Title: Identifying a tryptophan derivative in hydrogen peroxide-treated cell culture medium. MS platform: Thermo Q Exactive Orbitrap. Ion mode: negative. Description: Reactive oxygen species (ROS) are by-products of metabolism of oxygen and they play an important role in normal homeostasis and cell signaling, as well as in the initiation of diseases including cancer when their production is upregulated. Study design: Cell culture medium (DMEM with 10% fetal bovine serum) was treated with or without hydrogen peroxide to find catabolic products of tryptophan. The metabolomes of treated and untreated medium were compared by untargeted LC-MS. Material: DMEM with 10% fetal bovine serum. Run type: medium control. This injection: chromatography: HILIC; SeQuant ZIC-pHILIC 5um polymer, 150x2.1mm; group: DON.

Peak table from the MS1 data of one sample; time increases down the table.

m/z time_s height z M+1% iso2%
93.0178 1204 5.6e4 - - -
172.9162 1204 2.4e4 - - -
91.0051 1204 2.3e4 - - -
314.9307 1204 1.8e4 - - -
182.1086 1205 3.7e4 - - -
80.9641 1207 7.3e4 - - -
313.9311 1209 1.2e5 - - -
155.9460 1209 2.4e4 - - -
172.9161 1215 2.2e4 - - -
93.0178 1216 5.4e4 - - -
91.0389 1217 9.6e4 - - -
94.9630 1221 5.0e4 - - -
91.0054 1221 2.4e4 - - -
75.9935 1224 3.0e4 - - -
93.0178 1228 5.6e4 - - -
194.9392 1231 4.3e4 - - -
93.0178 1234 6.2e4 - - -
120.9712 1235 8.7e4 - - -
205.8321 1236 1.8e4 - - -
203.8339 1238 2.2e4 - - -
94.9626 1240 4.5e4 - - -
131.0349 1245 1.0e5 - - -
92.0243 1246 1.3e5 - - -
121.0509 1246 7.2e4 - - -
110.0349 1246 6.8e4 - - -
108.0192 1246 6.4e4 - - -
120.0557 1246 5.9e4 - - -
130.0400 1246 5.1e4 - - -
81.0447 1246 4.8e4 - - -
159.0667 1246 4.5e4 - - -
82.0400 1246 4.5e4 - - -
149.0460 1246 4.4e4 - - -
171.0668 1246 3.8e4 - - -
95.0240 1246 3.7e4 - - -
177.0775 1246 3.6e4 - - -
125.0346 1246 2.6e4 - - -
111.0553 1246 2.3e4 - - -
152.0456 1246 2.1e4 - - -
116.0244 1246 2.1e4 - - -
93.0084 1246 1.9e4 - - -
173.0462 1246 1.9e4 - - -
111.0189 1246 1.9e4 - - -
84.0193 1246 1.8e4 - - -
140.0456 1246 1.7e4 - - -
132.0557 1247 1.5e5 1 6 -
122.0349 1247 1.3e5 - - -
145.0510 1247 1.3e5 - - -
91.0290 1247 1.1e5 - - -
131.0353 1247 1.0e5 - - -
136.0506 1247 1.0e5 - - -
148.0507 1247 9.8e4 1 6 -
134.0350 1247 7.4e4 - - -
133.0510 1247 7.2e4 - - -
90.0087 1247 5.7e4 - - -
157.0511 1247 5.3e4 - - -
118.0400 1247 4.9e4 - - -
124.0506 1247 4.9e4 - - -
186.0779 1247 4.8e4 - - -
175.0618 1247 4.8e4 - - -
105.0447 1247 4.5e4 - - -
147.0667 1247 4.3e4 - - -
123.0553 1247 4.2e4 - - -
202.0729 1247 3.8e4 - - -
162.0664 1247 3.8e4 - - -
189.0776 1247 3.7e4 - - -
121.0397 1247 3.4e4 - - -
172.0622 1247 3.2e4 - - -
187.0620 1247 3.1e4 - - -
160.0507 1247 2.9e4 - - -
144.0558 1247 2.3e4 - - -
117.0196 1247 2.3e4 - - -
188.0571 1247 2.3e4 - - -
201.0777 1247 2.2e4 - - -
166.0613 1247 2.1e4 - - -
119.0240 1247 2.1e4 - - -
216.0887 1247 2.1e4 - - -
146.0350 1247 2.1e4 - - -
198.0779 1247 2.1e4 - - -
173.0826 1247 2.0e4 - - -
214.0730 1247 1.9e4 - - -
228.0888 1247 1.9e4 - - -
193.0725 1247 1.9e4 - - -
146.0714 1247 1.8e4 - - -
135.0302 1247 1.8e4 - - -
139.0503 1247 1.7e4 - - -
94.0288 1247 1.6e4 - - -
91.0389 1249 9.6e4 - - -
137.0347 1249 2.9e4 - - -
99.0189 1250 2.0e4 - - -
159.0668 1252 3.8e4 - - -
97.0396 1252 2.9e4 - - -
93.0178 1254 5.3e4 - - -
171.0670 1254 2.5e4 - - -
68.0130 1256 4.4e4 - - -
157.0511 1256 3.6e4 - - -
113.0346 1256 2.1e4 - - -
91.0389 1259 1.0e5 - - -
157.0512 1261 3.0e4 - - -
145.0510 1264 8.0e4 - - -
174.9541 1265 5.8e4 - - -
